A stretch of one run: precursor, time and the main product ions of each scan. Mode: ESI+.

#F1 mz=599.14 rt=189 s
>70%: m/z 581.1284
30-70%: m/z 580.2049
10-30%: m/z 537.3386 553.3153 554.1889 555.3865 562.5152 563.1860 582.1321
<10%: m/z 536.1567

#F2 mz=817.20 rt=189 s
>70%: m/z 799.0879
30-70%: m/z 773.3372
10-30%: m/z 537.3643 730.3605 772.2922 780.7964 781.3123 787.7541 798.3599 799.8923

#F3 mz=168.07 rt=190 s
>70%: m/z 125.9345 149.9959
10-30%: m/z 139.9951
<10%: m/z 111.9172 119.9590 121.9054 123.9750 125.1016 138.0492 151.0045

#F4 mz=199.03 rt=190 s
>70%: m/z 181.0120
30-70%: m/z 82.9366
10-30%: m/z 97.0010 106.9400 110.9707 153.0361 157.9797 171.1235 180.2225 181.9797

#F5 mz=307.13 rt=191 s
>70%: m/z 289.1367
10-30%: m/z 245.1613 246.1426 261.1233 263.1488 271.1322 288.1738 290.0541
<10%: m/z 247.0967 262.0739

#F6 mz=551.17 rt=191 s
>70%: m/z 533.0887
10-30%: m/z 515.0884 534.1141
<10%: m/z 489.2534 505.1043 506.2039 506.8279 507.3301 516.1683 532.1716

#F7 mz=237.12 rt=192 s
>70%: m/z 219.0668
10-30%: m/z 119.9636 177.0576 191.0751 193.0303 220.0424
<10%: m/z 175.1543 178.0061 194.9166 209.0511

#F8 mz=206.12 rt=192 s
>70%: m/z 188.0262
30-70%: m/z 159.9480
10-30%: m/z 135.8929 161.0546 162.0170 163.9399 178.1049 189.1099 197.1311
<10%: m/z 145.9864

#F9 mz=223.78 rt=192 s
>70%: m/z 205.0361 206.0087
10-30%: m/z 162.9549 176.9469 177.9955 179.0680 179.9347 195.0189 207.0267
<10%: m/z 164.0715

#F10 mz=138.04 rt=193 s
>70%: m/z 95.9839
30-70%: m/z 109.9150 119.9573
10-30%: m/z 96.9561 110.8622 121.1097
<10%: m/z 68.0816 71.8971 105.9384 108.9842

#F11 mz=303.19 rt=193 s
>70%: m/z 285.0919
30-70%: m/z 286.0430
10-30%: m/z 148.0390 244.0078 257.0144 284.1680
<10%: m/z 243.1479 258.0659 259.1523 267.0731

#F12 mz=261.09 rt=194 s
>70%: m/z 243.9275
30-70%: m/z 171.9125 243.1056
10-30%: m/z 214.9632 216.0538 217.0574 218.9943 233.0923 242.1738
<10%: m/z 202.1414

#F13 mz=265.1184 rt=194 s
>70%: m/z 247.0703
10-30%: m/z 219.0552 221.0889 247.9773
<10%: m/z 177.1361 179.0027 203.0629 205.0369 229.0245 237.0742

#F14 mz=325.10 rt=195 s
>70%: m/z 307.0760
30-70%: m/z 268.1028
10-30%: m/z 269.0893 279.1074 281.0415 289.1448 308.1033
<10%: m/z 263.1230 265.1334 316.1305

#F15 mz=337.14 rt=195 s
>70%: m/z 319.1605
10-30%: m/z 291.0978 293.1091 320.0523
<10%: m/z 208.0758 275.2678 277.0459 292.1038 301.2201 318.2315

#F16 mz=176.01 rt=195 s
>70%: m/z 157.9440
30-70%: m/z 143.9665 157.0304
10-30%: m/z 126.8326 130.0276 132.9982 134.0081 148.0050 158.8743 167.0289

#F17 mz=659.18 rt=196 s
>70%: m/z 641.1204
30-70%: m/z 642.0758
10-30%: m/z 597.1027 615.1715 622.9464 640.2297 650.0419
<10%: m/z 512.5303 623.8417 628.1399

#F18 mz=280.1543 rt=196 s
>70%: m/z 262.0579
10-30%: m/z 220.1107 234.1484 236.1177 263.0287
<10%: m/z 205.9890 216.0219 218.0026 244.1210 252.0638

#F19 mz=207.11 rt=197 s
>70%: m/z 189.0213
10-30%: m/z 160.9922 163.0253 164.9736 179.0743 190.1129
<10%: m/z 138.8194 146.0634 148.0626 164.1392

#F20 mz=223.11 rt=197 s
>70%: m/z 205.0592
10-30%: m/z 162.9017 177.0068 195.0176 204.0980 206.0690
<10%: m/z 147.9716 178.0964 179.0197 180.0194

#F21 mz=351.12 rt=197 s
>70%: m/z 333.0948
30-70%: m/z 332.2738
10-30%: m/z 305.1038 306.1789 307.0828 315.1793 334.0974
<10%: m/z 289.1761 308.1031 314.1433

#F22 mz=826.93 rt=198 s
>70%: m/z 808.0516 808.9618
30-70%: m/z 790.0911
10-30%: m/z 458.1672 604.1766 627.0956 696.3699 754.6738 766.3372 781.2819

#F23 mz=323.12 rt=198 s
>70%: m/z 305.0657
10-30%: m/z 277.0708 279.0464 306.0745
<10%: m/z 261.0379 263.0055 278.0683 287.0670 293.2324 304.1430

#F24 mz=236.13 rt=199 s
>70%: m/z 218.0422
10-30%: m/z 190.0807 192.1483 207.9756 219.0451
<10%: m/z 176.0832 177.0490 194.0054 200.1001 221.0657

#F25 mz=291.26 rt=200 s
>70%: m/z 128.0649
10-30%: m/z 273.0605 274.1431
<10%: m/z 229.1221 232.0321 245.0975 246.1661 247.0506 248.0971 256.1862

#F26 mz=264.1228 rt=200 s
>70%: m/z 246.1040
10-30%: m/z 218.0326 220.1351 247.1075
<10%: m/z 202.1461 204.0223 206.0742 222.0281 228.0984 236.0882

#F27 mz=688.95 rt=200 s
>70%: m/z 670.1391 671.1967
10-30%: m/z 624.1634 643.0125 644.1774 645.4519 653.0151 658.1149 668.1318 679.8939

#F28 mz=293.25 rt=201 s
>70%: m/z 128.0322
30-70%: m/z 275.0294
<10%: m/z 129.0169 231.0049 234.1805 247.1104 248.1055 249.1519 265.0819 276.0879

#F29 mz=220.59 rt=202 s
>70%: m/z 202.0643 203.0161
10-30%: m/z 174.1077 174.9752 176.0126 177.0293 178.0879 192.0100 193.0634 204.0123

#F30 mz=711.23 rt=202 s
>70%: m/z 693.0104
10-30%: m/z 326.2134 607.2074 645.8442 649.1869 657.1823 667.1166 675.1340 693.8105 702.8846

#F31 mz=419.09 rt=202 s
>70%: m/z 401.1052
30-70%: m/z 400.1606 402.1310
10-30%: m/z 373.1138 374.0937 375.1377 383.0374
<10%: m/z 358.1082 359.0803 391.2980

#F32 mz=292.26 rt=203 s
>70%: m/z 128.0027 129.0347
30-70%: m/z 274.0685
10-30%: m/z 275.0670
<10%: m/z 230.2150 232.1195 246.1586 247.0705 248.2632 256.9166

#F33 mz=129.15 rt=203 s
>70%: m/z 82.8907 83.9605
30-70%: m/z 110.9802 112.0578
10-30%: m/z 86.9485 96.9622 101.1158
<10%: m/z 68.8899 86.0356 87.9200

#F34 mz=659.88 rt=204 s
>70%: m/z 641.0665 642.2241
10-30%: m/z 597.1086 598.2086 614.1522 615.0899 615.9988 622.9461 623.9818 625.2173

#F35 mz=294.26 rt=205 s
>70%: m/z 128.0032 276.0848
30-70%: m/z 129.0744 277.1148
10-30%: m/z 234.2036 248.1482 249.1209 250.1144
<10%: m/z 235.0968 251.2307

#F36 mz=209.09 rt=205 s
>70%: m/z 190.9952 191.9965
10-30%: m/z 163.1650 165.1327 180.9894
<10%: m/z 123.1497 150.0162 164.0622 167.0416 177.1066

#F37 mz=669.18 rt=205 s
>70%: m/z 651.2426
30-70%: m/z 650.3505
10-30%: m/z 593.2530 625.1600 632.2179 633.2026 652.1177 659.6000
<10%: m/z 608.0585 622.8190

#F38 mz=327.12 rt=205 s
>70%: m/z 309.0607
10-30%: m/z 281.1131 283.2257 310.1703
<10%: m/z 267.2032 268.1283 282.0992 291.2280 299.2193 308.2524

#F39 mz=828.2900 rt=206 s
>70%: m/z 810.0845
10-30%: m/z 294.2291 343.0947 415.3570 596.5048 739.1213 791.7363 792.3836 796.7633 810.8795

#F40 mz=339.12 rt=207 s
>70%: m/z 321.0782
10-30%: m/z 293.1150 295.1589 322.2081
<10%: m/z 275.0901 277.1211 279.1773 280.1191 303.0574 320.1436

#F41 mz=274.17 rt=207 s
>70%: m/z 256.0464
10-30%: m/z 257.0363
<10%: m/z 212.0608 214.1526 228.0746 228.9816 230.1570 232.1443 238.1888 246.0690

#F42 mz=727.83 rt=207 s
>70%: m/z 709.0168 710.0076
10-30%: m/z 450.9245 665.3622 666.4457 682.7435 683.2585 691.8291
<10%: m/z 552.1522 622.2268

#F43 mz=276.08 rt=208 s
>70%: m/z 258.0737
30-70%: m/z 186.0001 230.1526
10-30%: m/z 137.9610 168.0291 231.0669 232.1910 257.1512 259.0857
<10%: m/z 217.1656

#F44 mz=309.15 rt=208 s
>70%: m/z 291.1116
10-30%: m/z 263.0211 265.0586 290.1165 292.1721
<10%: m/z 247.0883 250.1856 264.0822 273.0407 281.1617

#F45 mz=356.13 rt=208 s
>70%: m/z 338.1182
10-30%: m/z 312.2556 337.1577 338.9925
<10%: m/z 293.1147 294.1822 296.1734 310.2188 313.2138 320.1254

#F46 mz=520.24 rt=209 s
>70%: m/z 502.1002
30-70%: m/z 503.0327
10-30%: m/z 458.2340 476.1774 484.2554 484.9828
<10%: m/z 431.1097 456.9970 460.0587 511.3894

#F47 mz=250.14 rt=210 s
>70%: m/z 232.0425
30-70%: m/z 233.0456
10-30%: m/z 189.9902 203.9906 206.0558 222.1258
<10%: m/z 188.0403 192.0572 204.9240 208.0712

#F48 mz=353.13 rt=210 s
>70%: m/z 335.0967
10-30%: m/z 307.0747 309.2051 334.0586 336.0409
<10%: m/z 291.0909 293.1494 308.0937 310.0495 317.0607

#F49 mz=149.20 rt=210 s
>70%: m/z 130.9130
10-30%: m/z 107.1375 121.0499 131.8761
<10%: m/z 80.9432 105.1166 106.0415 112.9665 118.9877 136.8857

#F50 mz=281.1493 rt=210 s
>70%: m/z 263.0892
10-30%: m/z 235.1869 237.1355 245.0996 264.1168
<10%: m/z 219.1568 234.1463 236.0691 253.0336 262.1537

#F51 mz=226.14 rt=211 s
>70%: m/z 208.0290
10-30%: m/z 102.0124 180.0590 182.2333 198.1030 209.0229
<10%: m/z 152.1133 166.1012 166.9737 190.0640

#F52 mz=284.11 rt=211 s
>70%: m/z 266.1058
30-70%: m/z 238.1052
10-30%: m/z 224.0289 240.1937 248.2227 265.1850 267.0811
<10%: m/z 175.0783 193.0501 256.1345

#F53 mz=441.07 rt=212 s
>70%: m/z 423.0551
30-70%: m/z 422.2020
10-30%: m/z 396.1198 397.1262 405.0034 423.9938
<10%: m/z 377.1083 379.1213 394.9950 404.0283

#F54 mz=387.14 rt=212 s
>70%: m/z 369.0583
10-30%: m/z 341.1100 343.0720 351.0037 370.0611
<10%: m/z 323.2609 325.2346 327.2156 344.2223 359.1658

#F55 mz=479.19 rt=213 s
>70%: m/z 461.1380
30-70%: m/z 460.1573
10-30%: m/z 204.0066 434.1676 435.1490 443.0790 462.0693
<10%: m/z 417.1574 418.1775 433.1323

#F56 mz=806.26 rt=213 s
>70%: m/z 788.1070
10-30%: m/z 295.9812 341.6707 391.3228 478.9252 496.3246 716.4536 741.9414 753.0900 762.1972

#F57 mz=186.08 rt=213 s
>70%: m/z 168.0273
10-30%: m/z 125.9795 140.0150 144.0273
<10%: m/z 98.0446 111.8886 127.1125 142.0565 154.9136 168.9587

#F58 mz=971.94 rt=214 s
>70%: m/z 756.9540 891.1445 953.0860
30-70%: m/z 497.2853 502.3275 509.2408 548.2241 761.0685 927.1063 932.1645

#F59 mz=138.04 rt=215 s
>70%: m/z 95.9284 121.0249
30-70%: m/z 109.9104 119.9416
10-30%: m/z 96.9610 111.0144
<10%: m/z 67.0358 69.0670 80.9496 81.8966

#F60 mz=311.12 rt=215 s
>70%: m/z 293.0342
10-30%: m/z 265.1097 267.0739 293.9833
<10%: m/z 247.1746 249.0694 251.0963 266.0790 275.1035 283.1812

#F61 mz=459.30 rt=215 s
>70%: m/z 441.0347
30-70%: m/z 442.1042
10-30%: m/z 415.0776 423.1072
<10%: m/z 413.0866 413.9713 416.2634 424.0244 427.2036 428.2066

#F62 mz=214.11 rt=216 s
>70%: m/z 168.0649
30-70%: m/z 196.0215
10-30%: m/z 121.9571 149.9792 154.0357
<10%: m/z 125.9736 157.9811 167.0830 186.0609 197.1031

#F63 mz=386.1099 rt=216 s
>70%: m/z 368.1582
10-30%: m/z 342.2117 350.0027 369.0782
<10%: m/z 324.2001 326.2552 340.1544 341.2650 351.0741 380.6600

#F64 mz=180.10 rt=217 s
>70%: m/z 134.0062
10-30%: m/z 162.0116
<10%: m/z 124.0606 136.0918 138.1001 139.1286 148.0580 151.9872 163.1055

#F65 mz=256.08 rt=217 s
>70%: m/z 238.0728
30-70%: m/z 237.0655
10-30%: m/z 195.9821 209.9991 212.1505 239.0918
<10%: m/z 182.1109 209.1429 211.0760 219.9663

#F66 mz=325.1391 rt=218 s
>70%: m/z 307.0982
10-30%: m/z 268.0587 269.0894 279.0703 281.0968 308.0397
<10%: m/z 263.1222 265.0183 280.0703 288.9607

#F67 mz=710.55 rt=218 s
>70%: m/z 692.2392
30-70%: m/z 675.3522 691.7148 693.1243
10-30%: m/z 507.2561 647.4193 648.0851 666.0854 674.7509 701.1980

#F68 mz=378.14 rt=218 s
>70%: m/z 360.1387
30-70%: m/z 361.1770
10-30%: m/z 332.1173 333.1700 334.1519 342.9746 359.1706
<10%: m/z 316.1489 317.0434 342.1461

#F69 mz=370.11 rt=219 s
>70%: m/z 352.0466
10-30%: m/z 324.1963 326.1533 334.1062 351.1285 353.0901
<10%: m/z 310.1202 325.0983 335.0234 342.0791

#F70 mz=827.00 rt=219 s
>70%: m/z 808.1280 808.9817
30-70%: m/z 809.5126
10-30%: m/z 383.1462 513.7537 630.2904 747.4116 767.2996 782.3932 804.3273

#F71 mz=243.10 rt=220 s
>70%: m/z 224.9911
10-30%: m/z 126.8790 197.0742 199.0276 215.0797 224.1263 226.1593
<10%: m/z 182.1037 183.0272 197.9972

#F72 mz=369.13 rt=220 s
>70%: m/z 351.1122
30-70%: m/z 350.1899
10-30%: m/z 323.0366 333.0484 352.1046
<10%: m/z 307.1307 308.2668 324.2271 325.1739 332.1672

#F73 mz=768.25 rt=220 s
>70%: m/z 749.9741
10-30%: m/z 602.6454 720.8987 724.2955 751.0207 755.9301 758.8338
<10%: m/z 464.1239 688.2317 706.1232

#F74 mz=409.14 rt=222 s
>70%: m/z 391.0925
10-30%: m/z 365.1801 392.1039
<10%: m/z 347.1048 349.1108 363.0442 364.2474 373.1248 381.0932 390.1705

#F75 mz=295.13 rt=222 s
>70%: m/z 277.0450
10-30%: m/z 249.0731 251.1614 276.1590 278.0177
<10%: m/z 233.1032 234.1617 235.1970 250.1904 258.9980

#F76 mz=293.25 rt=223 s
>70%: m/z 128.0129 275.1049
10-30%: m/z 247.0877 249.0900 276.1111
<10%: m/z 231.1025 232.0768 233.0399 248.0807 265.0672

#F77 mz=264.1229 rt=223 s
>70%: m/z 246.1157
10-30%: m/z 218.0784 220.1084 247.0578
<10%: m/z 204.0100 219.1262 222.1753 228.1571 236.2414 254.9657

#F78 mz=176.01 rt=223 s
>70%: m/z 158.0012
10-30%: m/z 115.9357 129.9807 148.1159 159.0439
<10%: m/z 132.9025 133.9288 144.0774 145.0225 167.0684

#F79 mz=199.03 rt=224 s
>70%: m/z 181.0208
30-70%: m/z 157.9283
10-30%: m/z 80.9895 83.0161 94.8921 96.9320 106.9449 139.0625 163.0830 182.0225

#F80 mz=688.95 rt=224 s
>70%: m/z 670.1514
30-70%: m/z 644.2701 671.1127
10-30%: m/z 645.2670 652.1080 653.0361 672.0632
<10%: m/z 629.3778 635.2640 669.4335

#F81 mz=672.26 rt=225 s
>70%: m/z 654.1151
30-70%: m/z 655.1755
10-30%: m/z 582.9198 590.3397 610.2062 628.0967 636.3007 653.3320
<10%: m/z 503.7035 564.8158

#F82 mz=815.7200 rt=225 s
>70%: m/z 797.1279
10-30%: m/z 395.2433 454.1830 707.2101 762.2418 771.4059 772.1129 797.7699
<10%: m/z 461.0498 798.3571

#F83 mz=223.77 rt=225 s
>70%: m/z 205.0049 206.0457
30-70%: m/z 180.0228
10-30%: m/z 163.0517 163.9501 177.0048 178.0599 179.0233 206.9489
<10%: m/z 180.9965

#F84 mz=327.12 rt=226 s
>70%: m/z 309.0236
10-30%: m/z 281.0252 283.1175 291.1287 310.0454
<10%: m/z 195.1232 265.1609 266.0146 267.0561 282.0062

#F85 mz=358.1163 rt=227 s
>70%: m/z 340.0277
10-30%: m/z 312.0673 339.1539 341.0549
<10%: m/z 298.1615 311.1505 313.1703 314.1703 322.0959 322.9553

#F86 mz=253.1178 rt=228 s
>70%: m/z 235.0585
10-30%: m/z 206.9713 209.0571 234.0698 235.9764
<10%: m/z 191.1219 192.0354 193.0129 206.0518 208.1413

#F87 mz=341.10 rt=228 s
>70%: m/z 323.0795
10-30%: m/z 295.0540 297.1162 305.0823 322.2060 324.0420
<10%: m/z 279.1751 280.1908 281.2205 313.2515

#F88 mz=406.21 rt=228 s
>70%: m/z 388.1650
30-70%: m/z 389.0718
10-30%: m/z 344.2697 362.1178 370.1220
<10%: m/z 346.2570 360.0943 361.2116 371.1635 378.0758

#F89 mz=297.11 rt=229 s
>70%: m/z 279.0484
10-30%: m/z 251.1171 253.2518 278.1481 280.0269
<10%: m/z 235.1715 236.1578 237.1153 252.1167 261.1353

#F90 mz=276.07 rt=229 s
>70%: m/z 258.1094
10-30%: m/z 216.0514 230.1368 232.0967 259.0920
<10%: m/z 186.1486 218.2376 240.0718 248.1817 257.1846

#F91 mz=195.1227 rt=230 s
>70%: m/z 88.9019 132.9264 177.0226
10-30%: m/z 107.0573 138.0900 149.0046 151.0117
<10%: m/z 152.9542 167.0222 178.0220

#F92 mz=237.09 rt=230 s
>70%: m/z 219.0489
30-70%: m/z 163.9951
10-30%: m/z 119.9526 175.1678 191.0710 209.1849 220.1206
<10%: m/z 177.1741 193.0535 195.0324

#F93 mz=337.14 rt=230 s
>70%: m/z 319.1117
10-30%: m/z 291.0802 293.0742 320.0431
<10%: m/z 128.0161 273.1304 275.2077 292.1771 301.1028 309.1512

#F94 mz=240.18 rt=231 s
>70%: m/z 195.0672
10-30%: m/z 222.0677
<10%: m/z 150.0250 165.9750 178.0841 179.9608 194.0701 195.9533 212.1117 223.0256

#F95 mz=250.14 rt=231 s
>70%: m/z 232.0512
30-70%: m/z 201.0208
10-30%: m/z 233.0164
<10%: m/z 168.9530 189.0631 190.0163 191.1401 204.0364 206.0880 215.1009

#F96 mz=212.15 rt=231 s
>70%: m/z 194.0588
30-70%: m/z 195.0532
<10%: m/z 98.0562 132.9898 151.1056 152.1398 166.0753 169.0835 183.9937 203.0264

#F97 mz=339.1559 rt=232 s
>70%: m/z 321.0908
10-30%: m/z 295.0763 322.0653
<10%: m/z 275.1183 277.0415 279.0806 292.9862 294.0932 303.0757 320.3351

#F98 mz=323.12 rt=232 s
>70%: m/z 305.0388
10-30%: m/z 277.0938 279.1210 286.9935 306.0585
<10%: m/z 261.0899 262.0609 278.0297 291.2635 304.1763

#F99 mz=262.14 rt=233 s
>70%: m/z 244.1265
30-70%: m/z 218.0871 245.0557
10-30%: m/z 202.0084 203.0879 216.0567 217.0840 220.0260 247.1402
<10%: m/z 234.2204

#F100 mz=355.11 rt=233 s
>70%: m/z 337.0005
10-30%: m/z 309.1113 311.1223 318.9996 336.1156 338.0320
<10%: m/z 292.1308 293.0527 310.0045 322.9182

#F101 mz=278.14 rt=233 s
>70%: m/z 260.0279
30-70%: m/z 196.1055
10-30%: m/z 232.1098 234.1549 242.0505 250.0286 261.0319
<10%: m/z 174.0957 233.0530 235.9848

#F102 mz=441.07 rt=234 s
>70%: m/z 423.1082
30-70%: m/z 422.1742
10-30%: m/z 395.2356 397.1609 405.0371 424.0268
<10%: m/z 377.1093 381.0330 396.2198 404.2545

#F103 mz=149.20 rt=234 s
>70%: m/z 130.9271
30-70%: m/z 107.0040 120.9565 131.9469
10-30%: m/z 107.9173
<10%: m/z 84.9285 87.0229 92.0143 93.0601 103.9101

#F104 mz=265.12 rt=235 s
>70%: m/z 247.0172
10-30%: m/z 221.1359
<10%: m/z 203.0211 205.0361 206.0838 219.0810 220.0713 223.1110 237.0018 248.0152

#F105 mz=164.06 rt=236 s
>70%: m/z 121.8590
30-70%: m/z 164.0591
10-30%: m/z 145.9578 146.8557
<10%: m/z 82.9257 89.8838 104.9629 112.9755 126.0604 135.9346

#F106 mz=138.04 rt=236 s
>70%: m/z 95.8877
30-70%: m/z 110.0429 119.9624
10-30%: m/z 96.9128 111.0753 120.9970
<10%: m/z 68.8867 82.0425 108.9440 123.0038

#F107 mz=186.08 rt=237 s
>70%: m/z 168.0204
10-30%: m/z 125.9534 127.0406 139.9973 144.0332 169.0245
<10%: m/z 111.9855 138.0428 142.0726 154.0101

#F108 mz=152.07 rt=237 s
>70%: m/z 109.9156
30-70%: m/z 82.9232 124.0108 134.0636 135.0402
10-30%: m/z 95.8777 108.9841 110.9564 124.9698
<10%: m/z 81.9236

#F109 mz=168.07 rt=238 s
>70%: m/z 126.0013
30-70%: m/z 150.0286
10-30%: m/z 139.9986
<10%: m/z 98.0128 111.9072 121.9636 124.0526 126.9257 135.9944 150.9876

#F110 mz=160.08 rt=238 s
>70%: m/z 141.9738
10-30%: m/z 114.0494 117.9661 128.1018 132.1116 143.1012
<10%: m/z 73.8928 98.0378 99.9757 114.9177

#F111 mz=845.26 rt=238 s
>70%: m/z 827.0744
30-70%: m/z 801.6779
10-30%: m/z 429.1903 438.0209 548.3699 618.9723 730.6009 796.6694 805.8104 809.3174

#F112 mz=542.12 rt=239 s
>70%: m/z 524.0950
30-70%: m/z 523.0296 525.0143
10-30%: m/z 497.1642 506.0378 506.7951
<10%: m/z 480.2547 495.9730 497.9993 514.2770

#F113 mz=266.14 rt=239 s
>70%: m/z 248.0736
10-30%: m/z 220.0769 222.0842
<10%: m/z 194.0390 206.1847 208.0428 223.9846 230.1559 238.1057 249.1166

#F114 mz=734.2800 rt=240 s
>70%: m/z 715.9613
10-30%: m/z 421.4645 628.0390 671.9050 680.4669 698.6855 699.1910 712.5948 716.9273 724.9993

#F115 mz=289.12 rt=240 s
>70%: m/z 271.0990
10-30%: m/z 244.0510 245.1310 270.1335 272.0766
<10%: m/z 128.0988 227.1313 243.1881 253.0313 261.0326

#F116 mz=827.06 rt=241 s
>70%: m/z 808.2614 809.1362
10-30%: m/z 354.1027 403.3274 449.4232 636.1738 716.4753 782.1839 783.3975 791.2797

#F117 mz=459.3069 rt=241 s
>70%: m/z 441.1096
30-70%: m/z 442.1002
10-30%: m/z 413.0802 415.1516 423.1223
<10%: m/z 397.0532 414.1299 416.2115 423.9042 450.0902

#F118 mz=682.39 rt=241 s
>70%: m/z 664.1046
10-30%: m/z 418.7332 462.9707 636.1876 638.2500 646.1346 647.0285 664.9846
<10%: m/z 583.0994 610.3524

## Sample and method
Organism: Spheciospongia vesparium
Instrument: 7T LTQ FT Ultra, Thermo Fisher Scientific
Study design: Dissolved organic matter in reef seawater was profiled to test how sponge metabolism changes its composition. Seawater entering (inhalant) and exiting (exhalent) two Caribbean sponge species was compared with off reef seawater.
Sample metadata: treatment: exhalent seawater; method: reverse phase LC, positive ESI, FT-ICR; setting: near-shore hard bottom reef; material: seawater dissolved organic matter extract
Study: MetaboLights MTBLS281 - GNPS Sponge exhalent seawater contains a unique chemical profile of dissolved organic matter
MassIVE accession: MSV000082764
